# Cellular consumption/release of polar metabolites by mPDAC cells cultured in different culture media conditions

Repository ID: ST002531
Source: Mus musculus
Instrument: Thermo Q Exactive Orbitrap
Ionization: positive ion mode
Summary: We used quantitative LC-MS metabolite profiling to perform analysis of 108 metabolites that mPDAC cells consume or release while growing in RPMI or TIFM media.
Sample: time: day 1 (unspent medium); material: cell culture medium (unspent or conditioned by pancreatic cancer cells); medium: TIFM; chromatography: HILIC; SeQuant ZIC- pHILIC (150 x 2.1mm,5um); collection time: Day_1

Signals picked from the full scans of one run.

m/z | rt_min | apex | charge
256.166 | 3.51 | 1.6e6 | 1
208.155 | 3.51 | 1.2e6 | -
88.076 | 3.51 | 1.2e6 | -
141.079 | 3.51 | 1.1e6 | -
123.056 | 3.53 | 6.4e8 | 1
129.076 | 3.53 | 2.2e8 | -
163.118 | 3.53 | 1.2e7 | -
128.072 | 3.53 | 7.4e6 | -
131.091 | 3.53 | 5.5e6 | -
164.082 | 3.53 | 5.5e6 | 1
124.053 | 3.53 | 4.0e6 | 1
149.102 | 3.53 | 2.7e6 | -
83.061 | 3.53 | 2.1e6 | -
170.102 | 3.53 | 1.6e6 | -
130.073 | 3.53 | 1.4e6 | -
113.071 | 3.53 | 1.1e6 | -
188.121 | 3.53 | 1.0e6 | -
171.150 | 3.55 | 5.4e6 | 1
123.041 | 3.57 | 1.0e6 | -
118.087 | 3.59 | 5.0e6 | -
196.071 | 3.61 | 2.4e6 | -
190.050 | 3.61 | 1.0e6 | -
144.983 | 3.67 | 8.8e6 | 1
175.109 | 3.69 | 1.3e6 | -
104.071 | 3.73 | 5.4e6 | -
166.072 | 3.77 | 1.1e6 | -
148.043 | 3.81 | 1.8e6 | 1
104.071 | 3.87 | 5.6e6 | -
170.082 | 4.07 | 3.7e6 | 1
150.113 | 4.09 | 8.6e6 | 1
121.040 | 4.15 | 1.1e6 | 1
139.051 | 4.18 | 7.3e6 | 1
104.071 | 4.34 | 7.9e6 | 1
234.078 | 4.36 | 1.2e6 | 1
123.056 | 4.44 | 1.3e6 | -
268.105 | 4.50 | 2.5e6 | 1
282.120 | 4.50 | 1.6e6 | -
283.124 | 4.52 | 2.2e7 | 1
146.064 | 4.56 | 1.3e6 | -
104.071 | 4.68 | 6.6e6 | -
325.129 | 4.82 | 2.3e6 | -
120.104 | 4.82 | 1.6e6 | -
136.062 | 4.84 | 2.2e6 | 1
141.079 | 4.86 | 2.0e7 | -
83.061 | 4.98 | 1.9e6 | -
181.109 | 4.98 | 1.1e6 | -
114.062 | 5.04 | 1.6e6 | -
115.064 | 5.10 | 3.3e6 | -
83.061 | 5.10 | 2.0e6 | -
88.076 | 5.10 | 1.9e6 | 1
221.122 | 5.12 | 2.2e6 | -
136.049 | 5.12 | 1.4e6 | -
86.071 | 5.12 | 1.2e6 | -
228.123 | 5.12 | 1.2e6 | -
114.067 | 5.14 | 3.7e8 | 1
117.085 | 5.14 | 8.5e7 | 1
227.126 | 5.14 | 6.9e7 | 1
230.145 | 5.14 | 2.4e7 | 1
233.163 | 5.14 | 2.2e6 | 1
149.102 | 5.14 | 1.9e6 | -
229.149 | 5.16 | 3.6e6 | -
220.119 | 5.18 | 2.2e7 | -
114.062 | 5.18 | 2.6e6 | -
114.063 | 5.18 | 2.2e6 | -
333.178 | 5.18 | 1.1e6 | 1
83.061 | 5.26 | 1.7e6 | -
166.087 | 5.44 | 1.9e8 | 1
120.081 | 5.44 | 1.6e7 | 1
207.113 | 5.44 | 3.5e6 | 1
175.117 | 5.44 | 2.2e6 | -
194.085 | 5.44 | 1.2e6 | -
213.099 | 5.46 | 1.4e6 | -
338.343 | 5.48 | 2.0e6 | 1
166.079 | 5.50 | 1.2e6 | -
182.103 | 5.56 | 2.3e6 | 1
104.071 | 5.64 | 7.5e6 | -
144.066 | 5.72 | 1.6e6 | -
302.125 | 5.74 | 3.7e6 | 1
137.049 | 5.76 | 5.9e6 | -
150.086 | 5.76 | 2.2e6 | -
160.032 | 5.80 | 1.2e6 | -
137.041 | 5.84 | 4.3e6 | -
114.067 | 5.84 | 4.0e6 | -
345.088 | 5.84 | 2.6e6 | 1
250.105 | 5.84 | 1.9e6 | 1
137.053 | 5.84 | 1.8e6 | -
159.028 | 5.86 | 2.5e7 | -
200.055 | 5.86 | 4.3e6 | 1
175.002 | 5.86 | 1.8e6 | -
142.063 | 5.88 | 2.8e7 | -
240.110 | 5.88 | 8.7e6 | 1
154.073 | 5.88 | 6.9e6 | 1
228.098 | 5.88 | 5.4e6 | 1
178.073 | 5.88 | 4.1e6 | 1
364.137 | 5.88 | 3.3e6 | 1
112.051 | 5.88 | 2.1e6 | -
164.045 | 5.88 | 1.2e6 | -
137.046 | 5.90 | 5.6e8 | 1
273.085 | 5.90 | 1.5e7 | 1
295.067 | 5.90 | 7.3e6 | 1
138.043 | 5.90 | 7.1e6 | -
278.102 | 5.90 | 1.6e6 | -
130.159 | 5.92 | 4.7e6 | -
137.041 | 5.96 | 4.1e6 | -
137.042 | 5.96 | 3.4e6 | -
86.097 | 5.98 | 2.8e6 | -
137.032 | 5.98 | 1.1e6 | -
137.061 | 6.02 | 1.3e6 | -
137.029 | 6.02 | 1.2e6 | -
268.141 | 6.06 | 5.3e7 | 1
273.158 | 6.06 | 2.5e6 | 1
86.097 | 6.08 | 1.2e7 | -
132.115 | 6.08 | 1.1e6 | -
134.118 | 6.10 | 2.8e6 | 1
132.088 | 6.10 | 1.0e6 | -
138.122 | 6.12 | 2.6e6 | -
132.109 | 6.12 | 1.5e6 | -
132.117 | 6.12 | 1.2e6 | -
173.129 | 6.14 | 7.4e6 | 1
219.126 | 6.14 | 2.5e6 | -
132.102 | 6.16 | 4.7e8 | 1
133.106 | 6.16 | 3.1e7 | 1
86.097 | 6.16 | 1.6e7 | 1
209.093 | 6.16 | 2.4e6 | -
343.190 | 6.16 | 1.1e6 | -
370.234 | 6.17 | 1.8e6 | 1
212.096 | 6.19 | 3.1e7 | 1
194.085 | 6.19 | 1.9e6 | 1
132.089 | 6.19 | 1.5e6 | -
276.197 | 6.19 | 1.3e6 | 1
132.096 | 6.19 | 1.2e6 | -
132.098 | 6.21 | 2.4e6 | -
118.087 | 6.25 | 3.6e6 | -
104.071 | 6.29 | 7.0e6 | -
85.029 | 6.31 | 1.4e6 | -
204.096 | 6.39 | 1.2e6 | -
162.077 | 6.41 | 1.7e6 | -
204.124 | 6.43 | 6.6e8 | 1
205.122 | 6.43 | 2.1e6 | -
185.165 | 6.45 | 2.6e6 | -
116.064 | 6.45 | 1.3e6 | -
204.114 | 6.47 | 6.0e6 | 1
85.029 | 6.47 | 1.9e6 | -
204.136 | 6.47 | 1.9e6 | 1
167.093 | 6.49 | 9.6e6 | -
204.152 | 6.49 | 1.0e6 | -
118.087 | 6.51 | 2.9e8 | -
168.097 | 6.55 | 3.4e6 | -
132.098 | 6.55 | 2.0e6 | -
118.098 | 6.55 | 1.5e6 | -
138.123 | 6.57 | 3.0e6 | -
86.097 | 6.59 | 9.0e6 | 1
118.092 | 6.59 | 7.3e6 | -
132.097 | 6.59 | 2.1e6 | -
423.999 | 6.59 | 1.0e6 | -
404.172 | 6.61 | 1.2e6 | -
118.087 | 6.63 | 1.8e9 | 1
119.090 | 6.65 | 9.9e7 | 1
400.184 | 6.65 | 4.2e6 | 1
235.166 | 6.67 | 1.7e7 | 1
118.082 | 6.67 | 1.3e7 | -
176.140 | 6.67 | 2.4e6 | -
159.495 | 6.67 | 1.5e6 | -
119.084 | 6.69 | 5.4e6 | 1
118.093 | 6.69 | 4.2e6 | -
118.102 | 6.69 | 2.1e6 | -
83.061 | 6.69 | 2.0e6 | -
118.091 | 6.71 | 1.3e7 | 1
118.083 | 6.71 | 1.2e7 | -
118.081 | 6.71 | 5.1e6 | -
118.074 | 6.71 | 4.5e6 | -
269.089 | 6.73 | 3.4e7 | 1
273.077 | 6.73 | 9.9e6 | 1
291.071 | 6.73 | 6.4e6 | 1
372.152 | 6.73 | 2.0e6 | 1
118.095 | 6.73 | 1.9e6 | -
118.073 | 6.75 | 2.2e6 | -
141.034 | 6.77 | 8.0e6 | -
295.059 | 6.77 | 2.1e6 | 1
332.097 | 6.79 | 1.7e6 | -
418.140 | 6.81 | 1.6e6 | 1
473.179 | 6.83 | 1.1e6 | 1
155.076 | 6.85 | 2.4e6 | -
150.059 | 6.87 | 1.7e8 | 1
104.053 | 6.87 | 1.5e6 | -
133.032 | 6.89 | 2.0e7 | 1
205.098 | 6.95 | 3.2e7 | 1
188.071 | 6.97 | 1.9e7 | 1
113.108 | 7.07 | 1.0e6 | -
112.051 | 7.13 | 3.5e6 | -
130.050 | 7.16 | 1.7e6 | 1
338.343 | 7.16 | 1.6e6 | -
112.051 | 7.18 | 3.9e6 | 1
135.067 | 7.18 | 2.7e6 | -
487.180 | 7.22 | 2.5e6 | 1
244.094 | 7.24 | 3.7e7 | 1
165.097 | 7.32 | 1.2e7 | -
147.086 | 7.32 | 4.7e6 | -
189.088 | 7.36 | 6.7e6 | 1
211.070 | 7.38 | 3.1e6 | 1
